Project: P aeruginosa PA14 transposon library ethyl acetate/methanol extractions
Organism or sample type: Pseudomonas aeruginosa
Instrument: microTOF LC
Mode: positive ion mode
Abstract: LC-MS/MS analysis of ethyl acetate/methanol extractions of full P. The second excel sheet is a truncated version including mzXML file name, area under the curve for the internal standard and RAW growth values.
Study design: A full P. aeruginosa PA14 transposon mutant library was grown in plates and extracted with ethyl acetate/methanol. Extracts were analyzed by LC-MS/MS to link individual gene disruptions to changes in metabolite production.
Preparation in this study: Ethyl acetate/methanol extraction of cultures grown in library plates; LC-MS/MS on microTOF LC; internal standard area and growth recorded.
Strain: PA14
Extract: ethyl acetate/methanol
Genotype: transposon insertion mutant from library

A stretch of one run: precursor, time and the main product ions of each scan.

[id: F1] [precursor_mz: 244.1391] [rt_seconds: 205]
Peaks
(116.0542,20)
(130.0639,58)
(144.0419,35)
(146.0622,44)
(158.0595,100)
(159.0675,82)
(160.0723,28)
(162.0503,31)
(172.0773,59)
(175.0612,54)
(183.0666,20)
(184.0733,39)
(198.0882,45)
(212.1046,20)
END

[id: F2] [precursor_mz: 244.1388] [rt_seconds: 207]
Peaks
(130.0629,34)
(146.0589,27)
(156.0799,17)
(158.0589,44)
(159.0692,100)
(160.0788,42)
(172.0753,47)
(173.0828,42)
(175.0529,35)
(183.0630,22)
(184.0733,51)
(185.0795,19)
(212.1047,23)
(216.1058,17)
END

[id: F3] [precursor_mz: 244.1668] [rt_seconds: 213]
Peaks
(121.0863,5)
(134.0551,4)
(146.0614,8)
(158.0596,11)
(159.0687,54)
(160.0711,12)
(172.0749,18)
(173.0831,6)
(175.0637,6)
(184.0734,11)
(186.0819,4)
(198.0947,6)
(242.1542,5)
(244.1687,100)
END

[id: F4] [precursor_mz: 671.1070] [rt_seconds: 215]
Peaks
(190.0326,9)
(207.0484,7)
(212.0958,6)
(229.1573,7)
(236.0849,8)
(246.0055,16)
(303.0486,8)
(315.0946,7)
(347.0481,100)
(348.0552,20)
(349.0460,24)
(441.2871,7)
(453.1356,7)
(512.1323,6)
END

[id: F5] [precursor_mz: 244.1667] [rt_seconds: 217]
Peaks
(146.0613,7)
(147.0723,4)
(159.0685,53)
(160.0777,10)
(162.0519,4)
(172.0744,14)
(173.0828,5)
(174.0543,7)
(175.0619,10)
(176.0645,7)
(184.0747,17)
(185.0824,14)
(242.1505,11)
(244.1683,100)
END

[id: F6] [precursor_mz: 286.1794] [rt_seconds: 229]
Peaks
(158.0638,20)
(159.0678,50)
(160.0676,13)
(172.0736,17)
(183.0697,11)
(184.0741,24)
(185.0811,18)
(189.0761,11)
(198.0928,31)
(200.0720,17)
(212.1072,11)
(226.1243,13)
(270.1888,17)
(286.1816,100)
END

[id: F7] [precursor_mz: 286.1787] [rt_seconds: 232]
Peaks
(158.0658,11)
(159.0682,36)
(160.0712,20)
(162.0564,13)
(172.0757,33)
(174.0574,26)
(183.0705,39)
(184.0749,45)
(185.0815,16)
(186.0833,29)
(198.0900,34)
(240.1337,17)
(270.1851,22)
(286.1812,100)
END

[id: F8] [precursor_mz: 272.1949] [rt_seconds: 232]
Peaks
(133.0534,12)
(158.0614,16)
(159.0680,84)
(160.0717,28)
(162.0544,23)
(172.0740,65)
(173.0775,30)
(175.0640,19)
(184.0739,71)
(185.0818,20)
(186.0866,15)
(188.0697,23)
(198.0941,15)
(270.1852,100)
END

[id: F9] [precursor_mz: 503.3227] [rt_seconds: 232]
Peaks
(135.0904,3)
(159.0728,14)
(160.0712,4)
(162.0571,4)
(183.1200,4)
(242.1546,14)
(243.1341,4)
(244.1703,100)
(245.1702,25)
(258.1477,6)
(260.1636,72)
(261.1681,7)
(282.1505,3)
(414.2256,3)
END

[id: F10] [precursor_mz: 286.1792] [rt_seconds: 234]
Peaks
(159.0677,23)
(160.0764,14)
(172.0757,22)
(175.0612,20)
(176.0644,10)
(183.0619,14)
(184.0770,26)
(185.0824,15)
(186.0574,13)
(188.0693,10)
(198.0905,33)
(240.1442,11)
(284.1976,11)
(286.1790,100)
END

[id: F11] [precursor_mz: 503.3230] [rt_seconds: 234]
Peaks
(111.1163,8)
(153.1318,7)
(162.0610,9)
(180.1389,7)
(220.1636,7)
(244.1687,79)
(245.1784,15)
(246.1703,8)
(260.1647,100)
(261.1675,18)
(353.6950,9)
(369.3528,8)
(371.1312,7)
(409.1514,7)
END

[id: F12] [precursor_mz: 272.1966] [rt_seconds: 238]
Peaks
(147.0720,5)
(158.0574,6)
(159.0681,53)
(160.0718,13)
(172.0762,30)
(173.0783,9)
(174.0969,5)
(175.0658,6)
(184.0755,23)
(185.0819,24)
(186.0886,13)
(198.0910,7)
(270.1844,64)
(272.2001,100)
END
